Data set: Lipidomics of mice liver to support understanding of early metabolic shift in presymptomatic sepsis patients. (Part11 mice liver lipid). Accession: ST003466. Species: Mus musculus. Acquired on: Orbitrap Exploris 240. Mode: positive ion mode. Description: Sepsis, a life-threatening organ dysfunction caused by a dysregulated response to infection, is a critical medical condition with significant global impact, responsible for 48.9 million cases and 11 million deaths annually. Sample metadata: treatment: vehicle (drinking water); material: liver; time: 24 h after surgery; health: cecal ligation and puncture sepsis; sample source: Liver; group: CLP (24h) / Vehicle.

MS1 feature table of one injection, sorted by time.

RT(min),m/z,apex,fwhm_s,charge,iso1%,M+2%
7.85,857.583,4.2e5,7,-,-,-
7.85,599.504,4.1e5,7,-,-,-
7.85,1498.086,3.4e5,6,-,-,-
7.85,742.573,3.3e5,7,-,-,-
7.85,1162.276,3.2e5,5,-,-,-
7.85,704.518,3.0e5,16,-,-,-
7.85,870.542,2.5e5,6,-,-,-
7.87,813.610,1.1e6,8,-,-,-
7.87,892.543,4.1e5,14,-,-,-
7.87,936.525,4.1e5,10,-,-,-
7.88,940.545,6.5e5,12,-,-,-
7.88,825.546,4.2e5,11,-,-,-
7.88,825.480,4.0e5,7,-,-,-
7.89,846.457,5.8e5,11,1,61,-
7.89,794.568,3.9e5,14,-,-,-
7.89,526.431,2.9e5,18,-,-,-
7.90,572.437,1.8e5,9,-,-,-
7.91,914.445,2.0e5,3,-,-,-
7.92,429.373,1.6e5,3,-,-,-
7.92,602.447,1.4e5,6,-,-,-
7.92,553.406,1.3e5,5,-,-,-
7.94,846.599,8.6e5,10,1,47,-
7.94,860.615,4.7e5,14,-,-,-
7.95,426.342,1.4e5,5,-,-,-
7.96,760.202,2.0e5,12,-,-,-
7.96,223.064,2.0e5,23,-,-,-
7.97,793.594,1.2e6,12,1,21,-
7.97,389.397,3.7e5,101,-,-,-
7.97,721.203,1.9e5,7,-,-,-
7.97,931.220,1.9e5,3,-,-,-
7.97,394.317,1.5e5,4,-,-,-
7.97,848.514,1.5e5,6,-,-,-
7.99,482.405,2.8e5,78,-,-,-
7.99,396.332,1.9e5,9,-,-,-
8.00,890.235,6.1e5,12,-,-,-
8.00,938.286,5.2e5,8,-,-,-
8.00,939.286,5.0e5,7,1,92,42
8.00,818.213,2.3e5,6,-,-,-
8.00,861.619,2.2e5,13,-,-,-
8.00,463.130,1.5e5,5,-,-,-
8.00,628.194,1.5e5,7,-,-,-
8.01,816.213,4.5e5,8,-,-,-
8.01,940.460,2.8e5,7,-,-,-
8.01,225.043,2.4e5,7,-,-,-
8.01,1024.341,1.9e5,5,1,89,-
8.02,925.368,6.5e5,8,1,70,-
8.02,970.318,5.9e5,9,1,49,-
8.02,815.214,5.3e5,9,-,-,-
8.02,299.062,4.7e5,10,-,-,-
8.02,873.477,3.2e5,11,-,-,-
8.02,925.426,3.1e5,9,-,-,-
8.02,745.556,2.6e5,9,-,-,-
8.02,231.071,2.2e5,8,-,-,-
8.02,350.893,2.1e5,12,-,-,-
8.02,231.321,2.1e5,8,-,-,-
8.02,893.228,2.0e5,5,-,-,-
8.03,945.198,1.2e6,8,1,74,89
8.03,925.148,9.1e5,7,1,90,-
8.03,965.296,8.8e5,10,-,-,-
8.03,743.175,7.9e5,9,1,74,66
8.03,951.282,7.6e5,8,-,-,-
8.03,926.173,6.8e5,7,-,-,-
8.03,359.028,6.7e5,8,1,21,-
8.03,925.174,6.6e5,7,-,-,-
8.03,817.212,3.9e5,7,-,-,-
8.03,268.978,3.9e5,7,-,-,-
8.03,285.009,3.0e5,7,-,-,-
8.03,308.026,2.4e5,6,-,-,-
8.03,834.223,2.4e5,9,-,-,-
8.03,470.369,2.1e5,14,-,-,-
8.03,231.570,1.8e5,8,-,-,-
8.04,889.230,9.2e5,8,-,-,-
8.04,853.249,7.0e5,5,-,-,-
8.04,850.489,6.1e5,10,1,60,-
8.04,355.070,5.9e5,7,1,34,-
8.04,879.283,4.4e5,8,-,-,-
8.04,653.124,3.3e5,7,-,-,-
8.04,304.300,3.0e5,15,-,-,-
8.04,833.223,2.7e5,7,-,-,-
8.04,654.125,2.6e5,7,-,-,-
8.04,445.120,2.5e5,10,-,-,-
8.04,835.224,2.1e5,10,-,-,-
8.04,429.089,2.0e5,7,-,-,-
8.04,231.064,1.9e5,5,-,-,-
8.04,840.461,1.8e5,8,-,-,-
8.04,220.935,1.6e5,10,-,-,-
8.04,344.228,1.6e5,10,-,-,-
8.04,565.354,1.6e5,9,-,-,-
8.05,810.502,7.3e5,9,-,-,-
8.05,778.538,5.1e5,7,-,-,-
8.05,878.282,3.6e5,11,-,-,-
8.05,934.442,2.7e5,10,-,-,-
8.05,331.248,2.2e5,13,-,-,-
8.05,535.335,1.7e5,10,-,-,-
8.05,297.083,1.6e5,14,-,-,-
8.05,540.446,1.4e5,12,-,-,-
8.06,744.553,5.1e5,9,-,-,-
8.06,839.627,4.7e5,10,1,54,-
8.06,242.121,3.1e5,12,-,-,-
8.06,236.168,2.9e5,18,-,-,-
